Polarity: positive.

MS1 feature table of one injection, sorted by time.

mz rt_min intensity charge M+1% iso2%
484.390 13.69 7.1e0 - - -
578.206 13.69 7.1e0 - - -
138.980 13.70 1.3e1 - - -
438.403 13.70 1.1e1 - - -
290.616 13.70 8.0e0 - - -
223.989 13.71 2.0e1 - - -
141.953 13.71 2.0e1 - - -
101.507 13.71 1.6e1 - - -
100.959 13.71 6.2e0 - - -
125.971 13.72 1.0e1 - - -
596.630 13.72 7.1e0 - - -
465.267 13.72 4.1e1 1 27 -
113.017 13.72 3.5e1 - - -
223.995 13.72 2.0e1 - - -
101.075 13.72 1.8e1 - - -
364.343 13.72 1.0e1 - - -
186.979 13.73 3.8e1 - - -
834.633 13.73 1.9e1 - - -
927.265 13.73 6.1e0 - - -
839.554 13.74 1.4e1 - - -
182.965 13.75 3.8e1 - - -
101.511 13.75 1.6e1 - - -
478.464 13.75 7.8e0 - - -
154.970 13.76 1.9e1 - - -
102.095 13.76 7.1e0 - - -
313.910 13.77 1.2e1 - - -
241.884 13.78 2.2e1 - - -
165.989 13.78 2.1e1 - - -
291.900 13.78 9.1e0 - - -
537.192 13.78 8.1e0 - - -
101.967 13.78 8.1e0 - - -
483.289 13.78 1.4e1 - - -
100.955 13.78 9.1e0 - - -
487.348 13.78 8.9e0 - - -
117.962 13.79 2.0e1 - - -
302.984 13.79 1.5e1 - - -
114.014 13.79 1.3e1 - - -
101.008 13.79 1.1e1 - - -
245.884 13.80 2.1e1 - - -
114.019 13.80 8.4e0 - - -
338.349 13.80 7.8e0 - - -
101.073 13.81 2.1e1 - - -
161.973 13.81 6.7e0 - - -
840.577 13.81 6.1e0 - - -
385.303 13.83 7.1e0 - - -
146.977 13.83 6.8e0 - - -
158.964 13.83 2.4e1 - - -
604.589 13.83 9.1e0 - - -
450.427 13.84 8.1e0 - - -
408.375 13.85 1.6e1 - - -
101.012 13.85 1.0e1 - - -
145.956 13.87 2.8e1 - - -
424.376 13.87 1.4e1 - - -
182.968 13.89 3.9e1 - - -
142.994 13.89 2.0e1 - - -
702.552 13.89 1.2e1 - - -
115.967 13.89 3.2e1 - - -
140.997 13.91 5.5e1 - - -
186.983 13.92 4.2e1 - - -
707.493 13.92 7.1e0 - - -
223.993 13.93 2.4e1 - - -
254.921 13.93 6.1e0 - - -
101.009 13.94 1.4e1 - - -
378.367 13.94 6.1e0 - - -
141.983 13.94 4.5e1 - - -
113.968 13.94 2.2e1 - - -
554.557 13.94 7.1e0 - - -
284.915 13.95 2.1e1 - - -
795.543 13.95 6.1e0 - - -
554.557 13.96 7.1e0 - - -
377.336 13.96 6.1e0 - - -
158.968 13.97 2.5e1 - - -
125.968 13.97 1.1e1 - - -
554.452 13.97 8.1e0 - - -
137.967 13.98 1.4e1 - - -
112.971 13.98 6.1e0 - - -
156.990 13.99 1.2e1 - - -
620.635 13.99 9.1e0 - - -
101.508 14.00 1.1e1 - - -
100.960 14.00 1.0e1 - - -
478.441 14.00 8.1e0 - - -
663.474 14.00 7.1e0 - - -
145.956 14.00 2.5e1 - - -
161.979 14.00 8.4e0 - - -
364.337 14.00 6.1e0 - - -
245.890 14.01 2.5e1 - - -
632.607 14.01 7.1e0 - - -
114.018 14.02 1.2e1 - - -
524.508 14.02 7.1e0 - - -
862.653 14.03 8.1e0 - - -
250.862 14.04 8.1e0 - - -
482.406 14.04 8.0e0 - - -
109.518 14.04 6.3e0 - - -
804.618 14.05 7.1e0 - - -
186.983 14.06 4.2e1 - - -
100.012 14.06 2.2e1 - - -
165.993 14.06 2.0e1 - - -
114.014 14.06 1.1e1 - - -
610.648 14.06 7.1e0 - - -
774.605 14.06 6.1e0 - - -
245.885 14.07 2.6e1 - - -
142.993 14.08 2.1e1 - - -
540.563 14.08 9.1e0 - - -
244.895 14.09 1.7e1 - - -
466.430 14.09 1.4e1 - - -
137.970 14.09 1.3e1 - - -
378.354 14.10 1.3e1 - - -
352.323 14.11 1.5e1 - - -
443.329 14.11 1.0e1 - - -
632.634 14.12 7.1e0 - - -
144.984 14.14 1.5e1 - - -
117.961 14.14 1.3e1 - - -
140.997 14.15 4.1e1 - - -
113.515 14.15 9.1e0 - - -
182.965 14.16 3.7e1 - - -
186.986 14.16 2.6e1 - - -
154.981 14.16 1.8e1 - - -
165.993 14.16 1.9e1 - - -
279.235 14.17 2.7e1 - - -
650.651 14.17 1.0e1 - - -
187.979 14.17 8.1e0 - - -
391.291 14.17 6.1e0 - - -
141.979 14.18 5.5e1 - - -
113.967 14.18 1.6e1 - - -
125.971 14.18 1.2e1 - - -
536.524 14.18 1.1e1 - - -
454.439 14.18 8.1e0 - - -
101.509 14.20 1.6e1 - - -
100.957 14.20 1.3e1 - - -
580.591 14.20 1.0e1 - - -
622.658 14.20 9.9e0 - - -
137.968 14.20 8.1e0 - - -
443.342 14.21 1.2e1 - - -
146.976 14.21 8.1e0 - - -
167.990 14.21 6.1e0 - - -
186.982 14.22 3.6e1 - - -
144.987 14.22 1.7e1 - - -
250.871 14.22 8.1e0 - - -
115.964 14.22 3.5e1 - - -
101.072 14.22 2.8e1 - - -
620.614 14.22 1.1e1 - - -
520.494 14.22 1.0e1 - - -
399.313 14.23 1.7e1 - - -
576.563 14.23 1.0e1 - - -
182.972 14.24 3.3e1 - - -
241.892 14.25 2.4e1 - - -
562.555 14.26 1.0e1 - - -
618.592 14.26 9.1e0 - - -
468.455 14.26 8.1e0 - - -
113.965 14.27 1.8e1 - - -
117.958 14.27 1.5e1 - - -
102.131 14.28 7.1e0 - - -
110.022 14.29 2.3e1 - - -
564.558 14.29 1.1e1 - - -
140.995 14.30 4.8e1 - - -
576.547 14.30 9.1e0 - - -
617.594 14.30 6.1e0 - - -
578.580 14.31 1.3e1 - - -
566.571 14.31 1.3e1 - - -
113.016 14.32 3.8e1 - - -
101.968 14.32 1.1e1 - - -
291.906 14.32 9.1e0 - - -
518.480 14.33 1.2e1 - - -
662.658 14.33 9.1e0 - - -
606.607 14.33 1.5e1 - - -
378.353 14.33 1.2e1 - - -
552.550 14.33 1.1e1 - - -
492.465 14.33 1.1e1 - - -
101.007 14.33 9.9e0 - - -
660.633 14.33 9.1e0 - - -
112.965 14.34 6.1e0 - - -
284.919 14.35 2.6e1 - - -
145.958 14.36 3.1e1 - - -
100.960 14.36 1.0e1 - - -
546.506 14.36 8.1e0 - - -
570.469 14.37 1.2e1 - - -
112.519 14.38 4.1e1 - - -
244.889 14.38 1.7e1 - - -
566.581 14.38 1.2e1 - - -
504.473 14.38 9.1e0 - - -
574.538 14.38 9.1e0 - - -
454.470 14.38 7.1e0 - - -
635.632 14.38 7.1e0 - - -
422.387 14.39 2.5e1 - - -
101.509 14.39 1.8e1 - - -
140.998 14.40 5.1e1 - - -
378.379 14.40 9.1e0 - - -
110.020 14.42 2.7e1 - - -
165.989 14.42 1.8e1 - - -
522.516 14.42 1.1e1 - - -
479.444 14.42 8.1e0 - - -
258.911 14.42 7.1e0 - - -
223.991 14.43 3.2e1 - - -
580.582 14.43 1.3e1 - - -
605.581 14.43 9.3e0 - - -
102.128 14.43 8.1e0 - - -
102.092 14.43 7.7e0 - - -
101.012 14.43 1.3e1 - - -
594.596 14.43 1.2e1 1 58 -
141.986 14.44 5.1e1 - - -
